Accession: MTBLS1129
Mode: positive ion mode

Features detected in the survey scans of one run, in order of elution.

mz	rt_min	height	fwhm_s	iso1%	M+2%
476.308	2.84	4.6e4	2	18	-
481.262	2.84	3.4e4	2	21	-
459.278	2.84	7.5e3	2	21	-
307.483	2.85	1.7e4	3	26	-
451.991	2.85	8.7e3	2	-	-
451.740	2.85	8.2e3	2	53	-
431.999	2.85	8.2e3	2	-	-
601.988	2.85	7.4e3	2	108	-
218.151	2.85	6.4e3	46	-	-
533.081	2.86	1.2e4	2	-	-
666.096	2.86	1.0e4	3	53	-
532.875	2.86	8.0e3	2	-	-
434.195	2.86	1.1e4	2	-	-
532.883	2.86	7.5e3	2	-	-
665.843	2.86	6.4e3	2	-	-
533.479	2.86	5.5e3	2	-	-
847.896	2.86	5.4e3	2	94	-
625.663	2.87	2.0e4	3	117	-
533.280	2.87	7.6e3	2	-	-
578.252	2.87	7.0e3	2	110	-
549.610	2.87	6.2e3	2	86	-
478.994	2.87	5.6e3	2	63	-
469.751	2.87	5.0e4	2	-	-
469.501	2.87	5.0e4	2	50	-
625.671	2.87	2.1e4	3	116	-
470.252	2.87	1.0e4	3	-	-
403.187	2.87	6.7e3	2	-	-
218.148	2.87	5.6e3	3	-	-
393.955	2.88	1.6e4	2	-	-
402.940	2.88	1.2e4	2	-	-
474.909	2.88	1.2e4	2	88	-
785.394	2.88	1.1e4	2	80	-
536.583	2.88	1.0e4	2	85	-
360.188	2.88	6.4e3	3	56	-
479.242	2.88	5.9e3	2	-	-
255.942	2.90	1.2e4	3	-	-
407.455	2.90	5.6e3	2	-	-
407.709	2.90	5.4e3	2	-	-
445.011	2.91	5.3e3	3	60	-
520.332	2.91	3.9e4	2	-	-
525.287	2.91	2.7e4	2	20	-
462.742	2.91	1.6e4	2	51	-
572.813	2.93	1.5e4	2	59	-
583.803	2.93	6.1e3	2	-	-
591.791	2.93	5.6e3	2	72	-
394.859	2.93	6.7e3	3	-	-
471.259	2.93	5.7e3	3	-	-
564.319	2.94	1.9e4	2	62	-
532.619	2.94	1.1e4	2	85	-
634.072	2.94	9.2e3	2	39	-
400.237	2.94	7.2e3	3	74	-
633.825	2.94	6.4e3	1	106	-
671.813	2.95	2.2e4	2	69	-
599.846	2.95	1.3e4	2	63	-
460.863	2.95	1.1e4	2	75	-
345.899	2.95	8.3e3	2	-	-
346.149	2.95	6.0e3	3	-	-
564.358	2.97	3.2e4	2	23	-
569.313	2.97	2.0e4	2	21	-
459.232	2.99	3.5e4	2	50	-
459.482	2.99	3.2e4	2	-	-
612.313	2.99	1.6e4	3	-	-
459.980	2.99	7.0e3	2	-	-
612.636	2.99	6.8e3	2	-	-
374.226	2.99	6.1e3	3	-	-
611.970	3.00	1.2e4	2	27	-
183.186	3.00	7.2e3	3	-	-
265.223	3.00	7.1e3	2	-	-
198.941	3.02	1.9e4	1	-	-
318.879	3.02	1.4e4	1	-	-
120.082	3.02	1.1e4	1	-	-
151.034	3.02	1.0e4	97	-	-
231.907	3.02	9.6e3	34	-	-
280.097	3.02	9.2e3	2	-	-
273.955	3.02	7.4e3	16	-	-
192.942	3.02	6.4e3	2	-	-
272.933	3.02	8.5e3	13	-	-
783.856	3.03	1.7e4	3	70	-
535.560	3.03	7.2e3	3	21	-
535.887	3.03	5.4e3	2	57	-
613.339	3.03	1.4e4	2	24	-
608.385	3.04	2.6e4	2	-	-
360.210	3.06	6.6e3	2	-	-
539.792	3.06	9.2e3	2	69	-
540.046	3.07	8.8e3	2	37	-
268.358	3.08	3.6e4	2	-	-
558.279	3.08	8.5e3	2	101	-
491.730	3.08	6.3e3	2	51	-
817.936	3.08	5.3e3	2	107	-
556.995	3.09	5.2e3	3	107	-
652.411	3.09	1.9e4	2	28	-
657.363	3.09	1.0e4	2	-	-
336.166	3.09	5.9e3	2	-	-
505.595	3.10	4.8e4	2	76	-
757.883	3.10	1.1e4	2	91	-
423.571	3.10	1.0e4	2	66	-
389.185	3.10	7.0e3	2	-	-
388.933	3.11	9.2e3	2	-	-
486.584	3.11	8.9e3	2	78	-
518.242	3.11	7.3e3	2	-	-
442.757	3.11	5.4e3	3	-	-
243.206	3.11	1.5e4	3	-	-
726.342	3.11	1.3e4	3	79	-
548.051	3.11	1.1e4	3	37	-
547.799	3.11	9.3e3	2	75	-
497.213	3.11	5.3e3	2	-	-
326.826	3.12	1.5e4	2	53	-
489.737	3.12	1.1e4	3	-	-
680.358	3.12	6.9e3	3	41	-
940.512	3.12	5.8e3	2	48	-
239.966	3.14	7.3e3	58	-	-
273.166	3.14	1.4e4	3	14	-
696.439	3.14	1.4e4	2	30	-
713.422	3.14	7.1e3	2	-	-
701.393	3.14	6.4e3	2	-	-
713.687	3.15	4.9e4	2	121	-
545.254	3.15	1.4e4	2	36	-
545.006	3.15	1.1e4	2	20	-
726.671	3.15	6.6e3	2	-	-
217.107	3.15	8.2e3	3	-	-
559.343	3.15	6.8e3	2	27	-
260.185	3.15	6.2e3	2	-	-
239.088	3.16	3.3e4	3	-	-
229.142	3.16	2.3e4	5	12	-
740.462	3.19	1.1e4	2	35	-
370.739	3.19	6.6e3	2	-	-
745.419	3.19	6.3e3	2	-	-
229.139	3.20	1.9e4	3	-	-
272.936	3.20	7.8e3	4	-	-
430.243	3.21	4.9e4	2	19	-
503.785	3.21	5.9e3	3	-	-
236.999	3.22	5.9e3	8	-	-
576.325	3.23	2.4e4	2	-	-
784.488	3.23	8.8e3	2	42	-
392.751	3.23	7.9e3	2	32	-
576.826	3.23	7.7e3	2	-	-
576.070	3.24	1.7e4	3	102	-
431.708	3.24	8.2e3	2	55	-
576.835	3.24	6.3e3	3	-	-
645.594	3.25	5.4e3	1	-	-
259.203	3.26	1.9e4	2	-	-
259.199	3.26	2.4e4	3	-	-
622.347	3.26	1.1e4	2	58	-
427.884	3.26	5.7e3	2	75	-
633.337	3.26	5.2e3	3	56	-
203.063	3.27	1.1e4	4	13	-
445.240	3.27	8.9e3	2	32	-
423.276	3.27	8.3e3	2	49	-
272.933	3.27	7.8e3	9	-	-
828.520	3.27	7.5e3	2	-	-
425.752	3.27	5.3e3	2	42	-
414.764	3.28	7.2e3	2	44	-
553.781	3.28	1.2e4	3	35	-
553.531	3.28	1.1e4	3	70	-
239.966	3.30	7.8e3	10	-	-
299.109	3.30	2.3e4	2	12	-
748.877	3.31	8.3e3	2	87	-
445.290	3.32	1.2e4	2	44	-
744.686	3.32	6.8e3	4	-	-
436.774	3.32	6.3e3	2	52	-
872.541	3.32	6.1e3	2	-	-
725.008	3.32	6.7e3	3	-	-
869.610	3.32	6.6e3	2	23	-
725.176	3.32	6.3e3	2	-	-
447.768	3.32	5.4e3	2	57	-
769.340	3.33	2.8e4	4	-	-
185.114	3.33	1.6e4	3	-	-
870.013	3.33	7.2e3	3	-	-
870.214	3.33	5.2e3	2	-	-
846.065	3.33	2.2e4	4	-	-
650.982	3.33	1.6e4	4	-	-
846.470	3.33	8.6e3	3	-	-
846.170	3.34	2.0e4	4	-	-
846.271	3.34	1.5e4	4	-	-
939.853	3.34	1.2e4	4	-	-
651.134	3.34	1.2e4	3	-	-
611.977	3.34	8.8e3	2	101	-
769.523	3.34	1.4e4	4	-	-
939.740	3.34	9.5e3	4	-	-
240.150	3.35	2.1e4	2	-	-
467.301	3.35	1.4e4	2	46	-
832.797	3.35	1.4e4	2	-	-
469.777	3.35	8.1e3	1	46	-
458.789	3.35	6.4e3	2	40	-
940.296	3.35	6.3e3	6	-	-
536.280	3.36	2.5e4	2	59	-
832.597	3.36	1.3e4	2	20	-
694.167	3.36	9.1e3	2	66	-
833.199	3.36	7.8e3	2	-	-
694.001	3.36	7.3e3	2	113	-
939.956	3.36	1.3e4	5	-	-
832.997	3.36	1.1e4	2	-	-
940.068	3.37	1.2e4	6	-	-
594.546	3.37	7.8e3	2	41	-
942.393	3.37	1.2e4	2	89	-
940.179	3.37	9.9e3	4	-	-
641.583	3.37	6.4e3	2	68	-
594.295	3.37	6.2e3	2	84	-
998.752	3.38	1.0e4	3	-	-
489.313	3.38	1.7e4	2	45	-
998.691	3.38	9.4e3	3	-	-
491.792	3.38	8.9e3	2	55	-
755.416	3.38	8.3e3	2	-	-
272.933	3.38	7.4e3	2	-	-
480.802	3.38	6.5e3	2	43	-
566.565	3.39	2.3e4	2	-	-
566.313	3.39	1.8e4	2	94	-
567.067	3.39	7.7e3	2	-	-
754.745	3.39	7.6e3	2	62	-
655.956	3.39	2.4e4	2	-	-
819.692	3.39	2.1e4	2	57	-
656.156	3.39	2.1e4	2	-	-
819.948	3.39	1.7e4	2	-	-
656.355	3.39	1.3e4	2	-	-
655.757	3.39	1.2e4	2	24	-
663.748	3.39	6.4e3	2	-	-
663.542	3.39	6.3e3	2	-	-
819.434	3.40	9.1e3	2	-	-
830.459	3.40	8.9e3	3	-	-
922.508	3.40	7.1e3	4	-	-
656.557	3.40	6.7e3	2	-	-
830.672	3.40	5.7e3	2	-	-
830.359	3.41	7.9e3	4	-	-
922.619	3.41	6.4e3	4	-	-
830.564	3.41	6.3e3	2	-	-
922.730	3.41	5.3e3	4	-	-
511.327	3.42	2.0e4	2	50	-
502.814	3.42	5.3e3	2	-	-
513.804	3.42	1.0e4	2	52	-
388.194	3.42	1.0e4	2	50	-
654.346	3.42	6.1e3	2	-	-
654.143	3.42	6.0e3	2	-	-
203.063	3.43	1.4e4	3	-	-
805.189	3.43	1.4e4	2	-	-
805.589	3.43	1.2e4	2	-	-
805.786	3.43	8.6e3	2	-	-
805.385	3.44	1.3e4	2	-	-
804.985	3.44	6.5e3	2	78	-
533.344	3.45	2.4e4	2	56	-
535.819	3.45	1.3e4	2	46	-
524.826	3.45	5.8e3	2	51	-
648.539	3.47	5.9e3	2	-	-
563.119	3.47	1.6e4	2	-	-
562.919	3.47	8.8e3	2	-	-
469.602	3.47	8.3e3	2	-	-
239.966	3.47	7.1e3	4	-	-
648.743	3.47	5.4e3	2	-	-
555.354	3.48	2.7e4	2	48	-
557.830	3.48	1.3e4	2	54	-
563.323	3.48	1.0e4	2	-	-
563.523	3.48	6.1e3	2	-	-
469.265	3.48	5.9e3	2	71	-
304.248	3.48	9.4e3	2	-	-
272.936	3.49	8.6e3	10	-	-
654.858	3.49	5.3e3	2	76	-
577.367	3.50	2.7e4	2	53	-
579.842	3.50	1.3e4	2	56	-
331.209	3.50	1.0e4	4	15	-
298.045	3.52	5.3e4	1	-	-
318.876	3.52	1.2e4	1	-	-
101.949	3.52	1.0e4	49	-	-
280.098	3.52	9.0e3	1	-	-
231.908	3.52	8.8e3	13	-	-
273.955	3.52	7.2e3	5	-	-
100.112	3.52	7.2e3	1	-	-
167.012	3.52	1.5e4	126	-	-
599.384	3.53	2.5e4	2	57	-
601.857	3.53	1.1e4	2	59	-
272.933	3.53	8.5e3	12	-	-
622.924	3.53	7.0e3	2	-	-
623.124	3.54	6.3e3	2	-	-
697.371	3.54	5.9e3	3	90	-
171.148	3.54	3.8e4	2	9	-
697.538	3.54	6.1e3	2	-	-
724.697	3.55	1.1e4	2	120	-
719.706	3.55	8.1e3	2	74	-
621.391	3.55	2.4e4	2	57	-
544.031	3.55	1.5e4	2	33	-
544.279	3.55	1.1e4	2	-	-
623.868	3.55	1.1e4	3	68	-
678.576	3.56	3.1e4	2	7	-
847.964	3.56	2.6e4	2	62	-
848.214	3.56	2.3e4	2	-	-
678.973	3.56	2.2e4	2	-	-
678.373	3.56	1.7e4	2	27	-
847.711	3.56	1.2e4	2	70	-
679.173	3.56	1.1e4	2	-	-
686.167	3.56	1.1e4	2	-	-
686.562	3.56	6.9e3	2	-	-
686.363	3.56	8.4e3	3	-	-
643.405	3.58	2.1e4	2	63	-
645.883	3.58	1.1e4	2	65	-
197.172	3.59	1.1e4	209	-	-
695.880	3.60	2.3e4	2	69	-
665.420	3.60	2.0e4	2	61	-
476.907	3.60	1.4e4	2	74	-
667.894	3.60	1.1e4	2	67	-
706.870	3.60	8.6e3	2	89	-
451.274	3.60	7.7e3	2	-	-
449.626	3.60	7.4e3	2	-	-
714.854	3.61	8.0e3	2	44	-
613.338	3.61	6.5e3	2	70	-
118.064	3.62	1.0e4	83	10	-
465.948	3.62	8.6e3	2	70	-
295.050	3.62	5.3e3	1	-	-
687.431	3.62	2.0e4	2	62	-
149.059	3.62	1.5e4	2	11	-
689.909	3.62	8.8e3	2	73	-
458.625	3.62	7.3e3	2	66	-
199.129	3.62	7.1e3	1	-	-
217.104	3.62	5.2e3	3	-	-
464.300	3.63	8.9e3	2	74	-
656.063	3.63	6.2e3	3	53	-
646.577	3.63	4.1e4	2	44	-
646.323	3.63	2.7e4	3	119	-
184.002	3.63	1.4e4	128	-	-
525.052	3.63	5.8e3	2	-	-
861.431	3.64	1.1e4	2	133	-
709.446	3.64	1.8e4	2	70	-
478.975	3.64	1.5e4	2	69	-
480.625	3.64	1.3e4	2	58	-
711.921	3.64	9.8e3	2	59	-
473.303	3.64	8.0e3	2	68	-
736.403	3.64	5.2e3	3	-	-
156.041	3.65	1.0e4	130	15	-
141.000	3.65	9.4e3	55	-	-
788.932	3.65	7.7e3	2	-	-
789.184	3.65	6.6e3	3	-	-
97.992	3.65	4.6e4	128	-	-
134.117	3.65	5.5e3	127	-	-
768.424	3.65	5.3e3	4	-	-
493.650	3.66	1.9e4	2	73	-
731.459	3.66	1.7e4	2	76	-
495.300	3.66	1.4e4	2	76	-
733.934	3.66	9.2e3	2	69	-
487.980	3.66	8.1e3	2	68	-
231.910	3.66	6.0e3	2	-	-
177.953	3.67	5.9e3	61	-	-
239.966	3.67	8.3e3	32	-	-
508.328	3.68	2.1e4	2	73	-
509.977	3.68	1.7e4	2	67	-
753.469	3.68	1.6e4	2	73	-
737.403	3.68	3.1e4	3	-	-
884.677	3.68	3.1e4	2	-	-
737.236	3.68	2.6e4	2	106	-
884.480	3.68	2.2e4	2	20	-
884.883	3.68	2.2e4	2	-	-
885.080	3.68	1.7e4	2	-	-
737.738	3.68	1.6e4	2	-	-
884.273	3.68	9.9e3	2	87	-
737.070	3.68	9.1e3	3	51	-
502.653	3.68	7.5e3	2	74	-
755.948	3.68	7.4e3	2	78	-
743.728	3.68	7.4e3	2	-	-
743.562	3.68	5.4e3	2	106	-
892.269	3.68	5.3e3	2	-	-
255.945	3.69	1.3e4	46	-	-
511.643	3.69	5.2e3	2	-	-
523.002	3.70	2.3e4	2	80	-
524.656	3.70	2.0e4	2	72	-
775.483	3.70	1.5e4	2	73	-
517.326	3.70	7.8e3	2	85	-
537.678	3.72	2.7e4	2	80	-
797.497	3.72	1.3e4	2	67	-
539.992	3.72	8.6e3	2	-	-
532.003	3.72	8.2e3	2	82	-
799.971	3.72	6.4e3	2	84	-
537.683	3.72	2.6e4	2	86	-
539.327	3.72	2.2e4	2	70	-
540.985	3.72	7.8e3	2	-	-
236.999	3.73	6.4e3	42	-	-
552.355	3.74	2.8e4	2	85	-
554.004	3.74	2.3e4	2	73	-
819.514	3.74	1.2e4	2	90	-
546.677	3.74	7.7e3	2	82	-
555.655	3.74	7.5e3	1	-	-
821.985	3.74	6.2e3	2	85	-
752.664	3.74	5.7e3	2	55	-
337.228	3.74	2.4e4	2	22	-
255.942	3.74	1.2e4	5	-	-
567.030	3.75	3.2e4	2	77	-
568.679	3.75	2.3e4	2	80	-
841.523	3.75	1.2e4	2	83	-
561.352	3.75	7.1e3	2	87	-
843.996	3.75	6.3e3	2	81	-
326.084	3.76	6.9e3	2	-	-
584.032	3.76	8.5e3	3	-	-
837.449	3.76	6.5e3	2	-	-
581.702	3.77	3.3e4	2	87	-
863.535	3.77	1.0e4	2	82	-
576.032	3.77	7.5e3	3	73	-
585.014	3.77	6.7e3	2	-	-
788.758	3.77	6.3e3	3	134	-
773.412	3.77	5.8e3	2	-	-
946.300	3.77	5.3e3	2	30	-
768.240	3.77	2.5e4	3	10	-
583.352	3.77	1.9e4	2	113	-
768.570	3.77	1.6e4	3	-	-
767.901	3.77	8.2e3	3	75	-
946.703	3.77	7.9e3	2	-	-
